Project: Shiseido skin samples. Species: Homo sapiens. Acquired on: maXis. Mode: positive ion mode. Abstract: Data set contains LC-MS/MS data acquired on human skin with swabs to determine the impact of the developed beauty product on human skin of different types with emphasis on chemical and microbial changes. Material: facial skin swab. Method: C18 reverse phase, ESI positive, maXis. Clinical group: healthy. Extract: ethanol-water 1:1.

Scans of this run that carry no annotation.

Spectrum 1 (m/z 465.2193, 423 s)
240.1111 : 3
252.1647 : 2
253.1815 : 10
269.1785 : 7
271.1913 : 6
287.1876 : 3
289.2074 : 4
297.2041 : 2
315.2213 : 7
359.2482 : 12
385.2664 : 4
403.2761 : 10
404.2856 : 6
465.2179 : 100

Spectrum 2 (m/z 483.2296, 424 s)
244.9070 : 16
271.1977 : 51
299.9251 : 17
333.2269 : 18
337.8080 : 15
341.2309 : 18
359.2469 : 31
385.2617 : 18
395.8138 : 21
403.2767 : 67
404.2769 : 27
465.2149 : 100
466.2302 : 19
483.2278 : 69

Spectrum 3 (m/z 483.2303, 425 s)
253.1483 : 13
253.1822 : 10
271.1967 : 14
284.1013 : 10
289.1996 : 16
315.2194 : 15
359.2456 : 10
401.2678 : 10
403.2818 : 18
465.2189 : 100
466.2221 : 30
467.2193 : 9
475.2688 : 9
483.2271 : 50

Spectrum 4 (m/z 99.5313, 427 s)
81.5206 : 39
85.5766 : 40
88.0236 : 94
97.0273 : 100
99.5310 : 41

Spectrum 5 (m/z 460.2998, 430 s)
166.0894 : 5
196.0812 : 5
222.0840 : 5
232.1328 : 11
233.0091 : 5
243.1193 : 5
348.8380 : 5
352.2561 : 5
380.2737 : 5
441.3466 : 5
449.2754 : 5
458.3042 : 6
458.3579 : 5
460.2989 : 100

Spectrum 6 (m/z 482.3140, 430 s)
134.0895 : 13
157.0513 : 12
184.0858 : 15
193.1171 : 12
201.0436 : 11
277.0962 : 15
283.9079 : 13
301.1226 : 14
361.2482 : 11
437.2306 : 12
457.2320 : 12
465.2184 : 24
466.2367 : 14
482.3165 : 100

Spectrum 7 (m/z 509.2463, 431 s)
253.1841 : 4
269.1755 : 5
271.1949 : 11
283.2640 : 10
284.2687 : 5
289.2053 : 5
315.2213 : 9
359.2460 : 6
403.2696 : 12
429.2968 : 12
447.3006 : 16
498.4988 : 5
507.4964 : 9
509.2466 : 100

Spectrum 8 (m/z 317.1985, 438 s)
145.0556 : 14
176.0699 : 13
177.0664 : 8
198.0815 : 27
207.0571 : 7
219.0642 : 9
237.0597 : 8
263.0616 : 9
270.9086 : 9
282.0881 : 9
282.8751 : 7
283.2630 : 25
298.8990 : 7
317.1983 : 100

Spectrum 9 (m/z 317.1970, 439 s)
145.0150 : 17
145.0525 : 14
176.0706 : 13
203.9122 : 15
234.9717 : 10
235.0473 : 9
236.9005 : 9
263.0933 : 10
274.1416 : 13
282.0903 : 11
283.2567 : 10
285.9116 : 12
314.8888 : 12
317.1967 : 100

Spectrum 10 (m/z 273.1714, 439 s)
121.0606 : 17
154.0544 : 42
164.0321 : 29
167.0403 : 24
207.0515 : 20
220.0634 : 17
224.9688 : 17
236.9186 : 11
262.9112 : 14
263.0792 : 9
263.9924 : 16
264.0866 : 13
273.1732 : 100

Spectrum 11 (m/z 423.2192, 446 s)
141.1625 : 13
143.9570 : 23
182.0190 : 23
188.1015 : 25
211.1998 : 5
294.2636 : 15
322.3025 : 16
330.8831 : 29
349.1904 : 16
350.3642 : 21
372.7446 : 20
378.8586 : 23
386.8870 : 9
423.2206 : 100

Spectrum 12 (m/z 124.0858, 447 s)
107.0658 : 13
124.0855 : 100

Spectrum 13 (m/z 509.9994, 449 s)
117.0884 : 47
133.0841 : 68
199.1266 : 62
232.9231 : 50
233.0661 : 63
283.1634 : 47
311.2957 : 100
377.2205 : 52
429.2951 : 60
451.4955 : 52
451.9869 : 47
460.3096 : 99
498.4865 : 94
507.8233 : 46

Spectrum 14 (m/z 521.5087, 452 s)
133.0817 : 28
228.9225 : 28
238.9573 : 28
256.8758 : 33
319.9357 : 47
343.2705 : 30
384.8025 : 37
486.4460 : 28
498.4811 : 100
498.5207 : 35
505.2982 : 43
506.8765 : 34
507.4876 : 88
508.0026 : 34

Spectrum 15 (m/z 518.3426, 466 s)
85.0969 : 79
149.0225 : 76
345.1264 : 54
397.8837 : 75
452.3045 : 73
507.4974 : 79
507.9858 : 74
515.3356 : 64
515.3595 : 54
516.3464 : 60
516.4067 : 58
516.4500 : 60
516.7820 : 55
518.3472 : 100

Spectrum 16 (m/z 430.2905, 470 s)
158.9621 : 31
228.1418 : 28
262.8994 : 52
276.9320 : 51
304.8597 : 29
363.8444 : 45
364.3108 : 22
375.8084 : 37
376.8625 : 37
408.7644 : 49
428.2997 : 62
430.2879 : 100

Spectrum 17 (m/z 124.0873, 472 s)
96.0570 : 9
124.0864 : 100

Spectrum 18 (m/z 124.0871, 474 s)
109.1304 : 1
124.0883 : 100

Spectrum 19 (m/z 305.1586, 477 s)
121.0283 : 2
247.0521 : 9
263.1622 : 7
296.8703 : 3
305.1564 : 100

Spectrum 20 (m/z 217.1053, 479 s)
104.8394 : 4
124.1164 : 15
166.4868 : 4
200.9439 : 15
217.1073 : 100

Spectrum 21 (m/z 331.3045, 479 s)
99.0621 : 14
117.0723 : 6
140.9996 : 14
145.1011 : 12
198.0839 : 14
247.0860 : 10
270.8483 : 8
290.8598 : 13
313.1983 : 7
313.3049 : 11
314.2971 : 15
315.3148 : 13
329.2010 : 9
331.3022 : 100

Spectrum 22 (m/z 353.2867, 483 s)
131.0871 : 37
149.0990 : 63
240.9174 : 49
249.1441 : 47
275.9372 : 59
298.1044 : 37
301.0218 : 89
308.9104 : 43
329.2905 : 38
331.2090 : 53
331.3035 : 100
332.3824 : 69

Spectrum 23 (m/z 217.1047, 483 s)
166.0739 : 3
217.1057 : 100

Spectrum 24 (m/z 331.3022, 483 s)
77.0070 : 19
203.9291 : 22
231.8711 : 14
291.1123 : 26
313.2882 : 55
331.3036 : 100

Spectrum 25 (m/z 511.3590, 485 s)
109.0251 : 3
280.8176 : 3
283.1663 : 4
321.2428 : 5
393.8159 : 6
418.8701 : 4
451.9462 : 4
489.4830 : 5
507.4981 : 11
509.2747 : 5
509.3237 : 2
509.6595 : 6
509.7671 : 2
511.3661 : 100

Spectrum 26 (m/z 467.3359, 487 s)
137.1299 : 4
189.1620 : 7
209.1910 : 7
299.2714 : 6
329.0818 : 2
409.4005 : 3
422.7753 : 5
440.2257 : 2
463.8851 : 4
464.4754 : 4
464.8056 : 7
465.3798 : 5
467.3351 : 100

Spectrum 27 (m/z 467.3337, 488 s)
99.1155 : 6
163.0380 : 11
214.1957 : 13
269.2446 : 7
374.9336 : 3
375.2937 : 4
395.0175 : 12
446.8555 : 9
450.7953 : 7
465.3055 : 8
467.3354 : 100

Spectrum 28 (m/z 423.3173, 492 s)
153.0512 : 16
184.8958 : 18
222.9103 : 25
240.9277 : 14
267.0955 : 16
275.8311 : 26
360.2106 : 14
360.8509 : 60
377.2429 : 20
379.2187 : 25
395.2351 : 26
397.2298 : 18
400.2302 : 15
423.3156 : 100

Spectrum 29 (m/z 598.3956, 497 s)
231.2136 : 71
269.0291 : 69
269.1785 : 88
300.1738 : 76
309.2724 : 76
364.7770 : 69
379.2950 : 55
521.7564 : 99
542.2986 : 94
543.3900 : 60
557.1764 : 72
569.3166 : 65
595.3909 : 82
598.3907 : 100

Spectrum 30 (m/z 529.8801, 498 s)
166.0875 : 56
177.1048 : 44
210.1160 : 53
276.1542 : 49
404.4815 : 44
498.9224 : 38
507.5147 : 74
509.4914 : 41
520.3178 : 40
521.3742 : 60
521.8573 : 38
522.9000 : 51
525.3061 : 41
527.4070 : 100

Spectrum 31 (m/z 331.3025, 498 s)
89.0423 : 57
147.0760 : 24
162.1000 : 26
263.8580 : 21
284.8055 : 28
287.1364 : 8
290.9005 : 31
295.2797 : 19
313.3151 : 38
314.3177 : 28
327.2368 : 12
329.1576 : 30
329.1977 : 36
331.3059 : 100

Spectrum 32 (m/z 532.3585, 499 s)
89.0587 : 7
113.1322 : 8
127.1505 : 6
177.1130 : 8
297.3200 : 7
311.2864 : 9
395.8195 : 8
427.2968 : 11
469.3954 : 7
485.7514 : 7
521.3778 : 7
529.3557 : 8
530.2339 : 11
532.3517 : 100

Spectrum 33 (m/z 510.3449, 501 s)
128.1477 : 14
207.0536 : 16
226.9761 : 24
261.1396 : 15
268.9565 : 16
305.1527 : 17
367.3350 : 10
413.2482 : 13
426.8087 : 11
440.9921 : 11
487.3272 : 9
498.9890 : 16
508.3274 : 11
510.3435 : 100

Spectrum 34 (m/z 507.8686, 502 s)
149.0196 : 13
242.0627 : 80
318.7846 : 83
340.8080 : 74
383.8336 : 96
433.4839 : 24
442.7428 : 100
444.8055 : 65
450.8263 : 59
460.8004 : 57
460.8323 : 56
461.7993 : 88
463.8743 : 12

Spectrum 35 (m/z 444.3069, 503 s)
184.8860 : 57
237.0490 : 65
262.8625 : 87
262.9003 : 75
312.2961 : 100
343.8396 : 91
346.8333 : 50
357.0435 : 53
366.9060 : 47
371.7430 : 87
372.2992 : 62
385.0961 : 83
429.0900 : 56
437.2506 : 81

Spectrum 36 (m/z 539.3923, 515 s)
95.0075 : 9
138.1390 : 8
168.9722 : 7
416.0253 : 2
418.8133 : 10
464.7560 : 5
484.2480 : 6
517.8402 : 6
526.2886 : 6
536.4341 : 4
536.7903 : 4
537.0017 : 6
537.5234 : 8
539.3940 : 100

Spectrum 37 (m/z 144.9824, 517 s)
103.9559 : 21
121.9676 : 100
122.1027 : 7
123.9588 : 20
144.9809 : 61

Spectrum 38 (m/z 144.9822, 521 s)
85.0370 : 4
103.9571 : 100
121.9676 : 64

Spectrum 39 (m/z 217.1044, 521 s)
200.9290 : 7
217.1039 : 100

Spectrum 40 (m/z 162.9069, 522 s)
130.9694 : 13
162.9030 : 100

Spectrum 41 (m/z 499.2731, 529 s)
210.1042 : 10
240.9179 : 10
299.0835 : 8
302.8274 : 6
302.8727 : 5
322.8636 : 8
342.7698 : 6
390.8581 : 8
438.8253 : 7
451.7871 : 8
479.3328 : 8
496.2835 : 6
497.3145 : 8
499.2715 : 100

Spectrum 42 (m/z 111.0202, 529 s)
110.0694 : 88
111.0563 : 30
111.0904 : 100

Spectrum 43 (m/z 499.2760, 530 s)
149.0484 : 8
249.0754 : 11
282.8692 : 9
300.8859 : 13
320.8612 : 13
322.8698 : 14
359.0891 : 18
382.7671 : 11
431.8770 : 12
436.8562 : 4
454.7906 : 9
455.3112 : 10
462.7849 : 13
499.2744 : 100

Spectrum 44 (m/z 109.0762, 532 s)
108.1454 : 46
109.0748 : 100

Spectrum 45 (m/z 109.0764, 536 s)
109.0753 : 100
109.1067 : 17

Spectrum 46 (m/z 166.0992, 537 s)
83.0595 : 81
120.0748 : 50
124.0844 : 100
126.0672 : 58

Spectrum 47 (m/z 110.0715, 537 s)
109.0763 : 100
110.0738 : 74

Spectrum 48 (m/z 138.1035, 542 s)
84.9619 : 20
96.0539 : 28
138.1047 : 100

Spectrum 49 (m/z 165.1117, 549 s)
147.0881 : 14
165.1146 : 100

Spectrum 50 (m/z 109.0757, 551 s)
90.5020 : 5
109.0764 : 100

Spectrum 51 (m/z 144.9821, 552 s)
103.9530 : 13
121.9670 : 65
122.9675 : 6
144.9812 : 100

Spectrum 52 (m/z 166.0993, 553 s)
83.0602 : 14
107.0600 : 33
108.9033 : 11
120.0520 : 21
124.0893 : 37
137.1048 : 31
147.0895 : 13
148.0834 : 68
166.1003 : 100

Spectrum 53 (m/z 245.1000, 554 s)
86.9546 : 14
124.0850 : 100
176.0701 : 76
186.9875 : 41
204.1216 : 77
219.1269 : 71
243.1290 : 13
243.2875 : 68

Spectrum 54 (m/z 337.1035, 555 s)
82.9424 : 30
198.9586 : 28
238.1073 : 37
280.1097 : 33
292.9583 : 19
301.0913 : 9
303.3078 : 29
337.1035 : 100

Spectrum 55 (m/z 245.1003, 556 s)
111.0662 : 18
121.0733 : 29
124.0904 : 31
160.0841 : 38
170.1003 : 21
198.1120 : 21
198.9922 : 26
203.1429 : 20
205.7668 : 10
245.0986 : 100

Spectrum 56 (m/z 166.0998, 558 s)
89.9452 : 4
111.0668 : 15
124.0867 : 30
148.0873 : 24
166.0980 : 100

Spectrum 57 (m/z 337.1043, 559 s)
218.9367 : 36
255.1552 : 8
292.8773 : 32
335.0406 : 30
335.1375 : 32
337.1051 : 100

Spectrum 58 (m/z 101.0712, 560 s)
101.0709 : 100

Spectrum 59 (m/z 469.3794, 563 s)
201.0692 : 8
241.9162 : 7
243.0183 : 5
261.1405 : 7
287.1698 : 5
362.8225 : 7
380.8192 : 6
399.8999 : 5
421.7995 : 5
422.8044 : 7
440.8278 : 5
449.4033 : 6
450.9943 : 7
469.3771 : 100

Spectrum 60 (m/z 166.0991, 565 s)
124.0858 : 100
126.1019 : 70
148.0885 : 61
149.0801 : 48

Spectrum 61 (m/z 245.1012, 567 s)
80.9472 : 17
107.9750 : 24
187.0707 : 24
188.1210 : 19
221.1029 : 19
229.1043 : 23
245.0993 : 100

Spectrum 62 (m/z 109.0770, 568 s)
108.3625 : 6
109.0769 : 100

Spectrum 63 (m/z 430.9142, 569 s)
90.9745 : 17
226.9512 : 100
295.9416 : 12
300.8839 : 15
301.8838 : 14
316.9247 : 9
317.8557 : 11
322.8604 : 20
368.8711 : 13
376.2315 : 22
429.2740 : 34

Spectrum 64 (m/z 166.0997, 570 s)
124.0801 : 19
125.0940 : 15
166.1036 : 100

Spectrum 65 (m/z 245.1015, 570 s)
108.0810 : 23
146.9489 : 23
161.0808 : 23
189.1145 : 62
202.1166 : 69
204.1258 : 26
216.1115 : 83
216.1545 : 100
234.0213 : 25

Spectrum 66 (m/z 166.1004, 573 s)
95.0612 : 23
124.0854 : 61
148.0872 : 16
159.9693 : 22
166.0980 : 100

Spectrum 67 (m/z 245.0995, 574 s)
124.0879 : 10
175.9548 : 16
201.0210 : 16
228.1442 : 17
245.0969 : 100

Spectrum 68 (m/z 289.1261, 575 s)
215.1703 : 23
224.9133 : 12
242.8433 : 12
242.9045 : 18
246.1077 : 19
250.0889 : 17
271.1703 : 12
289.1230 : 100

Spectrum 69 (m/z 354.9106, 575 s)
216.9222 : 25
216.9668 : 20
226.9500 : 35
238.1926 : 6
240.9161 : 100
285.9831 : 25
286.9918 : 22

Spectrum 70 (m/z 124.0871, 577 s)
123.0917 : 12
123.9606 : 1
124.0357 : 3
124.0870 : 100

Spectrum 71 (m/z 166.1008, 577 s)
124.0871 : 23
127.8597 : 5
166.0981 : 100

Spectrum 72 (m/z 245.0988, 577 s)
107.9660 : 24
175.0988 : 22
175.9656 : 29
177.0663 : 29
206.1408 : 24
215.1169 : 29
245.1010 : 100

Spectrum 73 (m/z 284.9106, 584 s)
80.9490 : 34
90.9770 : 38
200.9210 : 29
216.9225 : 100
222.9023 : 18
226.9834 : 12
228.1145 : 24
235.9145 : 49
240.9265 : 47
255.0999 : 35
267.1415 : 45
269.2036 : 34
282.9770 : 30
283.1195 : 49

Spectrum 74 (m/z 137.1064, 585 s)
110.0701 : 6
137.1064 : 100

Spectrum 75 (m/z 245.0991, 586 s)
163.1733 : 6
199.0976 : 15
202.1552 : 6
204.1507 : 17
217.1195 : 28
245.0999 : 100

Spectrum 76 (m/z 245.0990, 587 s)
124.0843 : 100
174.1037 : 78
176.0165 : 63
187.0850 : 58
204.1019 : 71
217.1041 : 36

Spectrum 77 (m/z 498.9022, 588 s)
90.9950 : 21
147.0026 : 24
158.0167 : 24
203.1205 : 23
226.9501 : 100
298.0328 : 28
300.8795 : 42
306.8554 : 24
322.8696 : 53
339.1898 : 21
368.8694 : 18
424.7847 : 34
430.9780 : 21
497.0734 : 24

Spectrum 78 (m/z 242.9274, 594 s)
158.9687 : 100
186.1083 : 88
198.9506 : 86

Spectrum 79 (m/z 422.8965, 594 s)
218.9458 : 19
222.9064 : 64
226.9469 : 32
240.9182 : 100
243.9224 : 24
308.9113 : 41
309.1235 : 16
309.9070 : 20
360.8043 : 28
360.9911 : 22
376.8996 : 21
377.0369 : 16
378.8676 : 38
421.3202 : 16

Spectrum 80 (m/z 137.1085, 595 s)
94.0201 : 91
137.1071 : 100

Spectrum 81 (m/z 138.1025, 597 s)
81.0567 : 17
138.1029 : 100

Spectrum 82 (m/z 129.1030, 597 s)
86.0964 : 20
88.0774 : 27
111.1196 : 15
129.1043 : 100

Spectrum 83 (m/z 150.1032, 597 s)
110.0858 : 100
122.0994 : 63

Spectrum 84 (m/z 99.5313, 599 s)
79.0193 : 29
80.0128 : 3
80.9934 : 2
87.0039 : 4
87.9892 : 3
88.0229 : 100
88.0566 : 2
89.0242 : 3
91.0275 : 6
96.0087 : 3
97.0286 : 94
97.9916 : 3
98.0083 : 4

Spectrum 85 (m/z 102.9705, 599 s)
79.0190 : 7
84.9596 : 100
88.0230 : 32
97.0314 : 7
98.0255 : 5
102.9712 : 50

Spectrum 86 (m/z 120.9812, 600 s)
84.9600 : 100
102.9708 : 50
120.9811 : 36

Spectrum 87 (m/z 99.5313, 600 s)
79.0176 : 31
87.0059 : 7
88.0227 : 100
90.9613 : 2
96.0112 : 2
97.0280 : 63

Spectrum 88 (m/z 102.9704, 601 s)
79.0165 : 14
81.0133 : 3
84.9594 : 100
88.0239 : 41
89.0251 : 5
91.0249 : 4
97.0275 : 18
100.0268 : 6
102.9699 : 40
